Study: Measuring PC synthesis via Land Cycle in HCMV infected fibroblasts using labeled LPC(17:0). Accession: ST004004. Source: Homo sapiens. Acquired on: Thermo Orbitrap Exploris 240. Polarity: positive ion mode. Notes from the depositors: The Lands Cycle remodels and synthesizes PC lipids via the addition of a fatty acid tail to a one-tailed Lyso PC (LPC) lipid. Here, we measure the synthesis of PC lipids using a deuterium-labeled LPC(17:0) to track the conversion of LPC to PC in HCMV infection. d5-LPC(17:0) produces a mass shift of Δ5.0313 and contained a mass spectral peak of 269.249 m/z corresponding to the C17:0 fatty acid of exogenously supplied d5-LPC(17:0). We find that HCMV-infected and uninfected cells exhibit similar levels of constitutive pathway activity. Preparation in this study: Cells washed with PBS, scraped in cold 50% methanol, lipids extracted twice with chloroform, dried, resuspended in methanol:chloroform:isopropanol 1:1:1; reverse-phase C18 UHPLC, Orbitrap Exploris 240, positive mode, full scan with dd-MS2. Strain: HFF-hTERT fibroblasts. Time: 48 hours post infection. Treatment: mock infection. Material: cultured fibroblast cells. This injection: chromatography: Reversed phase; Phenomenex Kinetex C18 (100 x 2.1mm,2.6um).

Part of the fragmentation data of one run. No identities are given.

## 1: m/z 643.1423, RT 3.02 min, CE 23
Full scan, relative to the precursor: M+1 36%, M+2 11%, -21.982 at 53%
92.0310 (0.8%) 199.2294 (0.8%) 230.2826 (0.9%) 631.1627 (0.9%) 643.1414 (100.0%)

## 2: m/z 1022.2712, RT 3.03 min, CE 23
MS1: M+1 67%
193.0495 (10.9%) 385.0919 (8.9%) 429.1176 (9.3%) 1005.2446 (100.0%) 1006.2469 (6.2%)

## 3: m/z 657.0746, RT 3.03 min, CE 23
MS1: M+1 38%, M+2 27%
80.9478 (100.0%) 599.1149 (18.3%)

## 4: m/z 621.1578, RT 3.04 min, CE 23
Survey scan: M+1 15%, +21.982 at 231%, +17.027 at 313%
70.0260 (0.6%) 103.8635 (0.6%) 149.0232 (2.5%) 193.0496 (7.3%) 209.1190 (0.6%) 237.0759 (1.9%) 392.1740 (0.6%) 545.3708 (0.6%) 577.1335 (13.4%) 621.1597 (100.0%)

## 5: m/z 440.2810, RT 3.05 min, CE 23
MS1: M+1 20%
56.0575 (8.9%) 61.0882 (9.6%) 71.0259 (8.4%) 83.0032 (9.9%) 300.7634 (9.2%) 311.1298 (100.0%) 418.4746 (10.8%) 440.2768 (17.2%)

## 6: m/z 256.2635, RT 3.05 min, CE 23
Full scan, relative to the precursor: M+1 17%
88.0757 (0.6%) 256.2633 (100.0%)

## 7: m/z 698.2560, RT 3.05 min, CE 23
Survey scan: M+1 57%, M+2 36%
111.9310 (43.0%) 116.8912 (36.1%) 221.0850 (84.5%) 225.0420 (47.8%) 239.0948 (88.3%) 295.1029 (90.4%) 369.1233 (100.0%) 473.3408 (48.3%) 533.0839 (39.8%)

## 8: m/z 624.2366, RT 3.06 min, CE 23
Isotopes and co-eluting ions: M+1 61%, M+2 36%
78.0673 (84.4%) 170.1183 (77.1%) 186.1850 (78.2%) 239.0947 (100.0%) 295.1024 (93.1%) 306.3128 (87.4%) 350.3262 (87.1%)

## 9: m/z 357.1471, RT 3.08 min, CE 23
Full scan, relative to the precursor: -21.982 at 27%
207.0568 (3.7%) 357.1472 (100.0%)

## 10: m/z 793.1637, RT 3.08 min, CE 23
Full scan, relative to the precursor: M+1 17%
145.9571 (1.2%) 246.2477 (1.2%) 599.1177 (1.9%) 608.8677 (1.3%) 776.0612 (1.4%) 793.1636 (100.0%)

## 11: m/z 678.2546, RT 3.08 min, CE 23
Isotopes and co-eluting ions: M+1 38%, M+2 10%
72.9362 (100.0%) 145.1761 (99.0%) 155.0340 (93.6%) 225.7610 (90.9%) 281.2415 (94.5%)

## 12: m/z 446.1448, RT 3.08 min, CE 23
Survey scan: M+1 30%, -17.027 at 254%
50.0404 (90.6%) 62.9159 (84.6%) 127.9092 (96.3%) 163.0411 (100.0%) 289.9620 (83.8%) 387.3092 (88.1%)

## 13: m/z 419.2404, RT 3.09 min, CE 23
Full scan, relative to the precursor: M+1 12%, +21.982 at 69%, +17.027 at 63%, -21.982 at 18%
51.0135 (2.2%) 62.9566 (2.2%) 63.9608 (2.6%) 176.8469 (2.4%) 212.9205 (2.3%) 301.7035 (2.8%) 318.8808 (2.4%) 419.2409 (100.0%)

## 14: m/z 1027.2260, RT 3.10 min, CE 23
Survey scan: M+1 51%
159.9486 (0.5%) 599.1168 (2.7%) 600.1183 (1.0%) 1027.2263 (100.0%)

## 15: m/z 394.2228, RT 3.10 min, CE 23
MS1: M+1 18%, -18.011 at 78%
55.0179 (56.6%) 185.1583 (45.6%) 202.0658 (100.0%) 214.8927 (51.9%)

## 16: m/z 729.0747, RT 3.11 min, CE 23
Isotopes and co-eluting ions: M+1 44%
77.0383 (4.2%) 84.0257 (4.3%) 202.0890 (9.6%) 238.1825 (5.7%) 478.4209 (5.4%) 599.1161 (100.0%)

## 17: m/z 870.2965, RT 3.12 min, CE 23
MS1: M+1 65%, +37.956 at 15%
102.1277 (100.0%) 226.2780 (7.2%) 420.9389 (8.1%) 599.1141 (21.3%) 620.0187 (8.4%) 648.9730 (6.4%) 659.1225 (7.8%) 708.5384 (8.6%) 841.9404 (7.0%) 858.8846 (8.5%)

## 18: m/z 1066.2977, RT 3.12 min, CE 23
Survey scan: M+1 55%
193.0499 (9.5%) 385.0921 (8.4%) 429.1219 (5.7%) 599.1175 (28.5%) 600.1172 (9.1%) 791.1593 (12.5%) 792.1626 (7.6%) 897.3494 (4.9%) 1005.2405 (10.2%) 1049.2719 (100.0%)

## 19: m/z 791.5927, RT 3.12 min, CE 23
791.1576 (100.0%)

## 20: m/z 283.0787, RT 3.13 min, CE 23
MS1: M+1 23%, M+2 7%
57.9155 (0.7%) 96.8888 (0.7%) 225.8127 (0.7%) 241.0680 (5.6%) 283.0787 (100.0%)

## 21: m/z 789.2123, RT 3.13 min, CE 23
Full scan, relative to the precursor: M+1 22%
193.0499 (15.7%) 194.0533 (8.3%) 195.0555 (4.1%) 202.0890 (4.6%) 599.1149 (7.4%) 771.1802 (12.0%) 772.1846 (100.0%)

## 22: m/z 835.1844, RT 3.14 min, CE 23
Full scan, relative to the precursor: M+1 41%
356.0702 (0.6%) 357.0672 (0.5%) 599.1160 (1.2%) 816.2548 (0.5%) 835.1840 (100.0%)

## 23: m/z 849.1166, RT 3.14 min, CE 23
117.0909 (10.5%) 175.1335 (6.5%) 599.1188 (4.6%) 791.1582 (100.0%) 792.1602 (5.2%)

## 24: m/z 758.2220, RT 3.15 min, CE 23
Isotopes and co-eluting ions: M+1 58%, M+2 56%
149.0450 (12.0%) 221.0847 (12.7%) 239.0949 (14.5%) 281.0510 (39.6%) 299.0616 (100.0%) 355.0697 (38.9%) 359.0283 (37.5%) 415.0364 (47.3%) 429.0887 (68.6%) 503.1071 (54.3%)

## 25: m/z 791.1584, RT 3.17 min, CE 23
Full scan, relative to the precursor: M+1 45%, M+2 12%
791.1576 (100.0%)

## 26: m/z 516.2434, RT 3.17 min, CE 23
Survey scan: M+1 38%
516.2430 (100.0%)

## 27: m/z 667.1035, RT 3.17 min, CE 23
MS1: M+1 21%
70.9013 (12.8%) 133.0863 (15.7%) 167.0046 (12.6%) 184.0731 (14.8%) 184.9844 (13.4%) 248.9003 (14.1%) 288.1071 (14.5%) 408.1535 (13.2%) 422.9232 (12.7%) 599.1136 (100.0%)

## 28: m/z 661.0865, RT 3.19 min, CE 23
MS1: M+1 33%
146.1936 (2.0%) 202.0657 (4.1%) 313.9276 (2.7%) 318.6605 (2.4%) 483.0127 (2.4%) 499.0444 (2.5%) 633.0906 (3.6%) 661.0861 (100.0%)

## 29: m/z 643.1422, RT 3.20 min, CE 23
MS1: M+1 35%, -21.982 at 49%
186.1965 (1.4%) 274.1912 (1.4%) 630.6040 (1.4%) 643.1403 (100.0%)

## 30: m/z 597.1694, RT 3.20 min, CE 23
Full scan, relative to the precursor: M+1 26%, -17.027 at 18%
133.9192 (24.9%) 140.0028 (29.2%) 300.9820 (31.0%) 347.8539 (28.8%) 454.0333 (32.7%) 466.4754 (31.4%) 580.1440 (100.0%)

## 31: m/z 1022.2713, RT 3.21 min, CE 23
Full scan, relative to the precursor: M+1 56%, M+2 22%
193.0496 (9.3%) 385.0920 (8.9%) 429.1180 (10.2%) 1005.2449 (100.0%) 1006.2467 (4.8%)

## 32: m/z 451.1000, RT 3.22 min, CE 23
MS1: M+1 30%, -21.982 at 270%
56.9704 (2.1%) 84.0322 (2.1%) 136.8685 (2.6%) 155.1030 (2.5%) 199.0753 (8.9%) 206.2342 (2.2%) 237.0682 (2.4%) 285.9608 (2.1%) 338.8874 (2.4%) 451.0995 (100.0%)

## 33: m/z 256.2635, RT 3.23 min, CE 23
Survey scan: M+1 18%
202.0657 (0.8%) 256.2633 (100.0%)

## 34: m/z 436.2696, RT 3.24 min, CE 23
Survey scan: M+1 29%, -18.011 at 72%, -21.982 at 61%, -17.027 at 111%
135.0799 (54.8%) 141.1089 (52.1%) 202.0657 (100.0%) 305.7626 (46.6%) 350.7570 (49.5%) 414.7781 (50.2%)

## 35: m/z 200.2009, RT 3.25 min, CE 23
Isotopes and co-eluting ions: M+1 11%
88.0755 (0.7%) 200.2008 (100.0%)

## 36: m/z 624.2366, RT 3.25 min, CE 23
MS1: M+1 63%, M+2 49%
66.1452 (86.9%) 71.5543 (66.7%) 111.3736 (83.3%) 116.5786 (87.4%) 116.5835 (88.2%) 167.8238 (74.9%) 210.3237 (75.7%) 225.5744 (79.8%) 286.0717 (79.1%) 295.1029 (100.0%)

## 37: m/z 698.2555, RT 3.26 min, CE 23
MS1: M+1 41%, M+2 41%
184.8197 (18.8%) 201.0702 (19.1%) 203.0849 (100.0%) 210.0338 (19.7%) 221.0839 (39.4%) 239.0941 (34.1%) 295.1036 (45.2%) 369.1230 (33.1%) 411.1399 (20.1%) 424.1982 (19.4%)

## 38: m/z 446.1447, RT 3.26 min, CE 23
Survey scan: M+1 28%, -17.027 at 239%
51.9938 (89.4%) 76.0971 (84.0%) 177.8423 (82.9%) 201.0699 (89.9%) 202.8214 (94.0%) 231.9640 (100.0%) 236.8014 (84.0%) 343.7538 (87.9%)

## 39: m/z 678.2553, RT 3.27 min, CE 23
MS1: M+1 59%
117.8990 (56.1%) 133.1698 (51.1%) 202.0891 (100.0%) 234.2489 (50.9%) 275.8860 (51.7%) 427.4109 (52.9%) 447.5038 (51.8%) 522.8270 (51.6%) 614.2922 (52.0%) 629.1069 (51.6%)

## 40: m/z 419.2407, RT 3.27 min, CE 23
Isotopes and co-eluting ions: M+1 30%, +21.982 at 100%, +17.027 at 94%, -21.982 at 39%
54.0535 (3.4%) 96.0146 (2.9%) 202.0656 (6.8%) 348.9438 (3.3%) 363.1721 (5.2%) 419.2408 (100.0%)

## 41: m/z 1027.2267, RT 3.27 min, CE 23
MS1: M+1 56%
599.1149 (1.5%) 600.1194 (0.8%) 791.1568 (1.3%) 1027.2266 (100.0%)

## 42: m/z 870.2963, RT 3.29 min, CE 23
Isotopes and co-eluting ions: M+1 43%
96.5590 (5.4%) 102.1277 (100.0%) 117.6277 (5.5%) 131.8081 (4.9%) 222.5684 (5.9%) 250.1275 (5.1%) 270.5911 (5.6%) 599.1158 (9.6%)

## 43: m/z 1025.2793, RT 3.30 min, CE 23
193.0500 (9.1%) 258.2114 (6.5%) 284.0522 (6.1%) 599.1163 (19.6%) 624.6036 (8.0%) 791.1596 (17.3%) 1007.2533 (16.1%) 1008.2527 (100.0%)

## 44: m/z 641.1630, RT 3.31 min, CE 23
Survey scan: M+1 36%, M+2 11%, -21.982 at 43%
112.0754 (1.2%) 202.0656 (1.8%) 214.8160 (1.1%) 228.7535 (1.1%) 278.0598 (1.5%) 321.6890 (1.1%) 351.7196 (1.2%) 471.1925 (1.3%) 520.8326 (1.2%) 641.1621 (100.0%)

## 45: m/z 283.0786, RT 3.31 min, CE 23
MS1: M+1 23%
71.0026 (1.5%) 118.0982 (1.6%) 241.0686 (5.2%) 283.0786 (100.0%)

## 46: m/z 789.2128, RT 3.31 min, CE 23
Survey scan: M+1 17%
193.0493 (14.5%) 194.0530 (13.3%) 771.1805 (8.1%) 772.1848 (100.0%) 772.2702 (4.9%)

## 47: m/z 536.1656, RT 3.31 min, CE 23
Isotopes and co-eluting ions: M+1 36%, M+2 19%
263.9308 (28.4%) 281.0513 (39.8%) 299.0612 (100.0%) 314.2735 (30.4%) 362.8132 (31.6%) 365.3699 (36.5%) 503.1091 (38.9%)

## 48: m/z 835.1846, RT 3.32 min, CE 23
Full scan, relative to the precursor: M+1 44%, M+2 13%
145.9847 (1.3%) 148.1629 (1.4%) 182.8877 (1.2%) 210.7525 (1.2%) 355.0716 (2.6%) 356.0700 (1.5%) 357.0678 (2.9%) 358.0663 (1.5%) 832.4540 (1.8%) 835.1844 (100.0%)

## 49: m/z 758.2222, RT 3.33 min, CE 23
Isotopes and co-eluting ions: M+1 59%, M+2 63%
149.0452 (10.4%) 221.0852 (12.8%) 239.0956 (15.1%) 281.0509 (32.1%) 299.0616 (100.0%) 355.0706 (38.9%) 359.0289 (27.0%) 415.0364 (30.1%) 429.0886 (65.6%) 503.1070 (48.0%)

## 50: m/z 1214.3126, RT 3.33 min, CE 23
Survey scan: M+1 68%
193.0496 (11.2%) 385.0911 (9.1%) 577.1332 (8.1%) 599.1188 (11.0%) 621.1595 (8.6%) 791.1614 (7.9%) 792.1622 (10.3%) 983.2024 (4.8%) 1197.2859 (100.0%) 1198.2919 (8.7%)

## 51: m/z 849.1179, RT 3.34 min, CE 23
117.0910 (12.8%) 175.1332 (6.7%) 791.1577 (100.0%) 792.1629 (4.9%)

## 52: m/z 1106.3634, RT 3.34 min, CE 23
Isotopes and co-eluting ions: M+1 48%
279.7175 (31.2%) 442.9235 (31.0%) 473.0420 (33.0%) 599.1182 (100.0%) 600.1190 (61.3%) 791.1600 (91.9%)

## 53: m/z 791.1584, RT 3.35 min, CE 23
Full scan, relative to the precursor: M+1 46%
791.1575 (100.0%)

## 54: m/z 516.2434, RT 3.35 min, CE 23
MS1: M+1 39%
457.2324 (0.6%) 516.2427 (100.0%)

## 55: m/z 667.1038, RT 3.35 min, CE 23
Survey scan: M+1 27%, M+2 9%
90.9767 (33.8%) 251.8604 (23.0%) 253.2169 (24.6%) 297.7179 (27.0%) 534.1566 (23.3%) 599.1155 (100.0%)

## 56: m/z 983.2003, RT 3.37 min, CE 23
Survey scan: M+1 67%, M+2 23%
599.1157 (0.9%) 983.2004 (100.0%)

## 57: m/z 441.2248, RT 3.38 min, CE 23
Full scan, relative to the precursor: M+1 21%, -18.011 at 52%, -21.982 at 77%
52.9350 (4.4%) 83.9083 (3.7%) 84.0770 (3.9%) 131.1401 (3.7%) 141.0920 (3.9%) 269.0236 (4.6%) 288.2303 (4.2%) 413.9974 (4.4%) 441.2235 (100.0%)

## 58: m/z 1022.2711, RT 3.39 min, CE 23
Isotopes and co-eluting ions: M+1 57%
193.0496 (9.8%) 385.0918 (9.2%) 429.1179 (9.3%) 1005.2446 (100.0%) 1006.2469 (5.5%)

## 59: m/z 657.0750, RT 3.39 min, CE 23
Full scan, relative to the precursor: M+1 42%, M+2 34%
78.8731 (6.5%) 80.9478 (100.0%) 151.8926 (7.0%) 168.0386 (7.9%) 218.9881 (7.5%) 332.0766 (6.0%) 380.4564 (8.1%) 599.1174 (24.9%)

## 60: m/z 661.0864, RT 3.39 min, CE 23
73.9668 (3.7%) 81.0710 (3.9%) 82.9449 (3.5%) 96.9626 (3.5%) 123.0008 (3.4%) 202.0892 (6.9%) 225.8410 (3.9%) 254.1280 (3.9%) 502.0655 (3.6%) 661.0864 (100.0%)

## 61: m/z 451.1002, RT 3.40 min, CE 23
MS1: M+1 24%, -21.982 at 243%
124.9977 (3.5%) 199.0754 (9.3%) 301.2331 (3.6%) 445.0976 (4.0%) 451.0998 (100.0%)

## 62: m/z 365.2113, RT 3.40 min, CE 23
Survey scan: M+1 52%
52.9427 (4.7%) 66.0108 (5.4%) 71.9143 (4.8%) 72.0816 (4.6%) 88.1130 (4.9%) 93.0967 (5.5%) 236.0876 (4.9%) 341.1830 (4.8%) 365.2108 (100.0%)

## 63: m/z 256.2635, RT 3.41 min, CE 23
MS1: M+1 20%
256.2634 (100.0%)

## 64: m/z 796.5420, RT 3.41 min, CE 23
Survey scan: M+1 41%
89.0598 (90.0%) 133.0862 (100.0%) 177.1120 (50.0%) 202.0891 (54.4%) 217.2435 (36.6%) 302.6704 (37.6%) 599.1182 (59.4%) 761.4269 (37.9%) 779.5196 (42.9%) 796.5463 (64.4%)

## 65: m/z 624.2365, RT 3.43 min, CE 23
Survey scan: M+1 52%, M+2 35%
169.8495 (41.7%) 175.8352 (56.0%) 202.0891 (100.0%) 295.1024 (47.2%) 521.1270 (47.8%)

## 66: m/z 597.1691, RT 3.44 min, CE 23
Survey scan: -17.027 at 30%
87.9603 (46.6%) 134.8833 (49.9%) 190.9160 (47.7%) 202.0890 (100.0%) 356.1677 (52.0%) 360.1034 (51.5%) 365.9084 (47.7%) 437.7365 (54.8%) 451.2115 (51.5%) 580.1457 (79.6%)

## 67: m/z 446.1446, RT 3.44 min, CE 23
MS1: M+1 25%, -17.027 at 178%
202.0658 (39.6%) 203.0854 (100.0%) 360.0296 (30.3%) 401.4411 (22.1%)

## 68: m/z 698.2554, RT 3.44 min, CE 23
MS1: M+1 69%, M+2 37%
95.0204 (47.0%) 135.0030 (42.9%) 138.0970 (48.6%) 177.8744 (53.6%) 221.0838 (97.7%) 239.0949 (100.0%) 295.1035 (90.4%) 308.2182 (49.4%) 369.1216 (97.6%) 694.4271 (53.9%)

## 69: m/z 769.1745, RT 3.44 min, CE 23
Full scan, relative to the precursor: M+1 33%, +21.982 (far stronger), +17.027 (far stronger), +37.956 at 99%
193.0496 (86.9%) 385.0922 (9.5%) 769.1764 (100.0%)

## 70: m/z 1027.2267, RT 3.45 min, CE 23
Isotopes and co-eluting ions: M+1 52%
156.8050 (0.5%) 179.0686 (0.6%) 227.7520 (0.6%) 599.1163 (1.9%) 600.1237 (0.7%) 791.1588 (1.7%) 792.1556 (0.7%) 886.9983 (0.6%) 983.1991 (0.8%) 1027.2266 (100.0%)

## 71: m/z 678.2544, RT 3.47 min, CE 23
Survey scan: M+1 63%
75.1276 (100.0%) 77.7539 (90.2%) 115.5749 (96.4%) 169.9263 (94.3%) 657.7763 (84.4%)

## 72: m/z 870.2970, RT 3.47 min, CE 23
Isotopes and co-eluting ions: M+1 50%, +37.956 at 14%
102.1276 (100.0%) 122.9264 (8.4%) 199.9523 (8.6%) 232.1668 (7.4%) 345.9030 (8.4%) 390.6893 (9.6%)

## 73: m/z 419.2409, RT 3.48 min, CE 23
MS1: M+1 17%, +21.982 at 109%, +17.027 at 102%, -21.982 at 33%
58.9861 (6.3%) 68.9184 (7.4%) 71.8935 (5.4%) 290.6887 (6.3%) 419.2414 (100.0%)

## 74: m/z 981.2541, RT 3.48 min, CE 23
190.1158 (11.2%) 193.0505 (14.5%) 202.0890 (16.9%) 385.0928 (23.3%) 386.0968 (16.8%) 573.2424 (10.2%) 599.1151 (11.9%) 791.1556 (22.2%) 963.2260 (23.6%) 964.2265 (100.0%)

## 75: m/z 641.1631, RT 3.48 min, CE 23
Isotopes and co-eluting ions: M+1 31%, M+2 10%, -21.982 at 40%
67.9450 (1.3%) 67.9538 (1.3%) 162.8656 (1.4%) 381.8395 (1.3%) 641.1624 (100.0%)

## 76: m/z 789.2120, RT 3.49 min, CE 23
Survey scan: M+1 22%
193.0500 (13.4%) 194.0532 (7.4%) 195.0549 (5.7%) 771.1835 (9.8%) 772.1844 (100.0%) 773.1901 (4.2%)

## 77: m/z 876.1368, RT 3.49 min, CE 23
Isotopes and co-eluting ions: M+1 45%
791.1575 (100.0%) 792.1580 (7.3%)

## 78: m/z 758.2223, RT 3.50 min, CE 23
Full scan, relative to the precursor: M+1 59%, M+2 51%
221.0845 (17.8%) 225.0435 (13.3%) 239.0952 (25.2%) 281.0506 (42.9%) 299.0618 (100.0%) 355.0701 (47.1%) 359.0280 (32.4%) 415.0358 (46.1%) 429.0887 (68.7%) 503.1075 (65.0%)

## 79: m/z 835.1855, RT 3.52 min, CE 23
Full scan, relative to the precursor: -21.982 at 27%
171.2003 (2.9%) 224.0755 (2.8%) 230.9951 (2.4%) 356.0712 (2.4%) 514.0617 (2.7%) 599.1224 (2.7%) 703.4515 (2.5%) 731.6002 (3.1%) 737.9293 (2.5%) 835.1835 (100.0%)

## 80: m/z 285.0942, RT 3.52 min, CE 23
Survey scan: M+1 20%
68.9653 (3.8%) 80.9177 (4.2%) 84.1100 (4.1%) 98.9962 (4.1%) 150.1181 (6.0%) 182.8308 (4.3%) 267.1225 (10.0%) 285.0945 (100.0%)

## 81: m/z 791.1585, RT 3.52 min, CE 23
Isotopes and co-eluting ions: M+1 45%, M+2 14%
791.1575 (100.0%)

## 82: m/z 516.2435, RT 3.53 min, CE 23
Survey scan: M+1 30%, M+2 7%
127.9136 (0.5%) 202.0656 (1.0%) 242.2980 (0.5%) 457.2341 (0.8%) 516.2430 (100.0%)

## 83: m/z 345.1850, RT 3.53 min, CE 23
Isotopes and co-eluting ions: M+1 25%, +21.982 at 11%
53.9623 (45.8%) 56.0745 (53.2%) 72.9778 (47.5%) 75.0549 (50.9%) 80.9198 (42.9%) 122.9498 (44.0%) 202.0658 (100.0%) 251.1440 (55.5%) 261.7532 (46.2%) 345.1825 (75.6%)

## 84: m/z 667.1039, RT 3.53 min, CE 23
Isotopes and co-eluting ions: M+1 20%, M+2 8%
72.9411 (28.8%) 122.8600 (27.8%) 158.0753 (26.5%) 232.0032 (29.6%) 295.9199 (32.9%) 599.1163 (100.0%)

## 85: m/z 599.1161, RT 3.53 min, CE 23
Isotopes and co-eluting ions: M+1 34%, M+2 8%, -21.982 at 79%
599.1154 (100.0%)

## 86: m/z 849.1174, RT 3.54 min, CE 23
117.0912 (10.0%) 175.1329 (6.9%) 791.0655 (4.8%) 791.1580 (100.0%)

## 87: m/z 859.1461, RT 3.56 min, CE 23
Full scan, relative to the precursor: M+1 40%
117.1040 (5.0%) 177.9573 (4.3%) 178.9577 (5.8%) 202.0889 (7.7%) 206.8266 (4.5%) 233.8160 (4.7%) 286.8253 (5.2%) 431.8454 (5.0%) 599.1171 (9.1%) 791.1592 (100.0%)

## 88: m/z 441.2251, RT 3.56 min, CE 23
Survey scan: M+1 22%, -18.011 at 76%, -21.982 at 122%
109.9496 (3.6%) 113.0580 (3.2%) 115.0312 (3.6%) 129.9928 (3.8%) 147.0880 (3.5%) 150.0598 (4.4%) 441.2243 (100.0%)

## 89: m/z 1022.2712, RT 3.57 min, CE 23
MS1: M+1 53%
193.0495 (8.0%) 385.0916 (8.9%) 429.1179 (9.7%) 1005.2446 (100.0%) 1006.2488 (5.2%)

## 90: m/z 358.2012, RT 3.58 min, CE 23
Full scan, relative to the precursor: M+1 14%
75.9815 (100.0%) 170.7971 (96.0%) 230.7614 (94.3%) 241.2017 (93.8%) 251.0496 (89.9%)

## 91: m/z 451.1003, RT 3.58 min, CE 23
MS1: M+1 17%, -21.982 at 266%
65.9812 (4.4%) 75.9648 (4.9%) 128.9182 (5.2%) 246.1122 (5.1%) 321.6961 (4.9%) 363.2830 (4.4%) 400.9657 (5.0%) 451.0993 (100.0%)

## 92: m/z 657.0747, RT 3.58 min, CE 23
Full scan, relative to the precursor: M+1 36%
73.9932 (10.9%) 80.9478 (100.0%) 166.0694 (9.4%) 267.1740 (9.8%) 281.1855 (9.0%) 331.7713 (10.2%) 415.0132 (10.7%) 423.0244 (11.4%) 572.6729 (10.7%) 615.3848 (12.0%)

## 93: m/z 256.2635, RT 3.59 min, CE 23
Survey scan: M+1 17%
256.2632 (100.0%)

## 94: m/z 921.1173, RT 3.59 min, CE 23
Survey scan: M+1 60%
791.1577 (100.0%) 792.1609 (5.8%) 853.1187 (5.3%)

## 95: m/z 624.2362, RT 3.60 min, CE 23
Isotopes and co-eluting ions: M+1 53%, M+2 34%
85.8856 (58.5%) 162.9896 (52.2%) 295.1025 (100.0%) 336.3139 (53.1%)

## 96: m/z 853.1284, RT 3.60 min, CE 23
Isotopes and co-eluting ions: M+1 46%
111.9382 (2.7%) 120.1560 (2.7%) 174.0027 (2.7%) 202.0658 (4.3%) 311.0987 (2.5%) 750.6274 (3.2%) 781.1090 (6.3%) 793.1620 (4.0%) 825.1364 (13.9%) 853.1282 (100.0%)

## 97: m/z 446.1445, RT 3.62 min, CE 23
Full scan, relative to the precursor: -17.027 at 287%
88.7099 (81.3%) 91.0119 (77.8%) 100.8100 (88.1%) 181.6730 (93.8%) 190.9632 (100.0%) 257.3465 (87.0%) 280.6957 (87.1%)

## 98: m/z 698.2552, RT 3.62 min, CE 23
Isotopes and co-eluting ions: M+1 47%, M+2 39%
191.0364 (37.4%) 239.0934 (83.0%) 284.2405 (41.3%) 295.1031 (90.5%) 369.1223 (100.0%) 628.2736 (40.0%) 679.8173 (44.9%)

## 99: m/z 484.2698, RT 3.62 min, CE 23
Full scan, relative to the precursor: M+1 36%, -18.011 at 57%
82.9450 (23.6%) 110.1346 (26.3%) 141.0911 (23.9%) 209.7698 (23.8%) 338.1046 (24.6%) 408.7131 (27.2%) 484.2759 (100.0%)

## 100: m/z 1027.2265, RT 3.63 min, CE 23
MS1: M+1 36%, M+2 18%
142.1502 (0.7%) 370.3427 (0.8%) 448.8768 (0.9%) 474.9862 (0.9%) 489.9175 (0.8%) 658.5450 (0.8%) 791.1564 (3.9%) 792.1597 (1.2%) 861.3099 (0.9%) 1027.2262 (100.0%)

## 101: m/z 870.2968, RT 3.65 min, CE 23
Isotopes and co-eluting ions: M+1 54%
101.8915 (4.6%) 102.1277 (100.0%) 242.2892 (4.0%) 253.1510 (4.2%) 379.9566 (4.0%) 386.3674 (4.2%) 491.3387 (4.1%) 504.5738 (4.7%) 599.1133 (4.9%)

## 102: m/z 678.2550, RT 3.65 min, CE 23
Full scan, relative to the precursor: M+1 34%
94.0541 (79.1%) 176.9712 (79.3%) 220.0400 (79.3%) 240.2401 (90.5%) 250.0394 (76.1%) 261.2888 (100.0%) 378.3733 (76.8%) 418.3285 (82.9%) 550.5726 (90.8%) 664.7566 (81.8%)

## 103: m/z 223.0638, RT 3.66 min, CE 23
51.0487 (6.2%) 87.1028 (7.7%) 163.8168 (6.6%) 190.9366 (6.9%) 203.0709 (7.1%) 223.0634 (100.0%)

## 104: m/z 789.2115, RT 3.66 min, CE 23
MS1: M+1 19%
193.0496 (15.3%) 194.0528 (9.0%) 771.1850 (8.5%) 772.1848 (100.0%)

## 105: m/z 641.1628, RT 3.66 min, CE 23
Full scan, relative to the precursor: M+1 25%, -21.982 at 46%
81.9511 (2.2%) 83.0124 (2.2%) 94.9964 (2.0%) 185.8103 (1.9%) 241.2825 (2.3%) 322.3773 (2.0%) 419.4717 (2.1%) 641.1619 (100.0%)

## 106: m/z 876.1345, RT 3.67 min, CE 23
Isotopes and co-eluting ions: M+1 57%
791.1578 (100.0%) 792.1602 (8.5%)

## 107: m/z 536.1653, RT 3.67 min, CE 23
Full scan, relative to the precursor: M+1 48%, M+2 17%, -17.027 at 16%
146.1424 (21.0%) 281.0505 (38.9%) 299.0618 (100.0%) 323.2859 (19.5%) 359.0286 (25.5%) 364.7417 (20.6%) 394.0639 (21.9%) 415.0374 (39.9%) 503.1048 (39.4%)

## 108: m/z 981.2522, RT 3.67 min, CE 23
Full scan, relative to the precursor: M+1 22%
193.0498 (10.5%) 385.0928 (9.2%) 386.0966 (14.7%) 387.0990 (6.6%) 440.5138 (5.3%) 599.1154 (6.6%) 791.1573 (28.7%) 792.1596 (8.6%) 963.2294 (16.4%) 964.2281 (100.0%)

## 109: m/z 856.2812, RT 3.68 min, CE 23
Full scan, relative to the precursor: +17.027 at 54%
99.9702 (96.8%) 127.1002 (73.9%) 164.0956 (73.5%) 371.8156 (100.0%)

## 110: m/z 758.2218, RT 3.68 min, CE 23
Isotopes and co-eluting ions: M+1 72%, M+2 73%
149.0452 (13.5%) 221.0849 (21.5%) 239.0953 (19.1%) 281.0515 (34.8%) 299.0616 (100.0%) 355.0698 (48.5%) 359.0282 (44.7%) 415.0359 (40.1%) 429.0885 (74.7%) 503.1071 (62.4%)

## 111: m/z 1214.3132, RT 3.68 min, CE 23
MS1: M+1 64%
193.0496 (9.7%) 385.0928 (9.6%) 429.1187 (4.2%) 577.1329 (9.0%) 621.1590 (10.6%) 791.1606 (9.8%) 1197.2863 (100.0%) 1198.2869 (10.8%)

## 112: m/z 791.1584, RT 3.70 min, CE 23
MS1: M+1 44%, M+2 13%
791.1577 (100.0%)

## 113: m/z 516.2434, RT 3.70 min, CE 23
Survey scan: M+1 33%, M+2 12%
133.0856 (1.1%) 134.0789 (0.7%) 177.9189 (0.8%) 285.9552 (0.8%) 304.8984 (0.9%) 377.4170 (0.8%) 432.2900 (1.0%) 457.2311 (2.8%) 516.2429 (100.0%)

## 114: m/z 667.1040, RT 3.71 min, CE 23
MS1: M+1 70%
90.9765 (40.2%) 154.0225 (27.1%) 529.6407 (25.3%) 599.1153 (100.0%) 599.9400 (23.1%) 614.8842 (23.5%) 622.7926 (33.9%) 645.3325 (26.3%)

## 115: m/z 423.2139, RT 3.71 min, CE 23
52.1042 (7.7%) 52.8049 (8.1%) 54.6147 (8.5%) 64.7560 (10.1%) 103.0541 (7.5%) 106.7971 (8.9%) 142.9451 (8.7%) 226.4801 (8.6%) 423.2144 (100.0%)

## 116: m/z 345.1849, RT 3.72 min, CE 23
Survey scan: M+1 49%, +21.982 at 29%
70.6241 (72.7%) 80.7858 (59.2%) 112.2655 (59.5%) 305.7429 (61.1%) 345.1815 (100.0%)

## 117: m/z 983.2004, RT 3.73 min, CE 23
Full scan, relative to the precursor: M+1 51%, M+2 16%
983.2004 (100.0%)

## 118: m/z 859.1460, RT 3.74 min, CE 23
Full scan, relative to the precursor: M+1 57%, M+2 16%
97.8676 (5.3%) 282.9040 (6.1%) 366.4343 (5.2%) 586.4435 (4.9%) 791.1575 (100.0%) 791.2446 (8.4%)
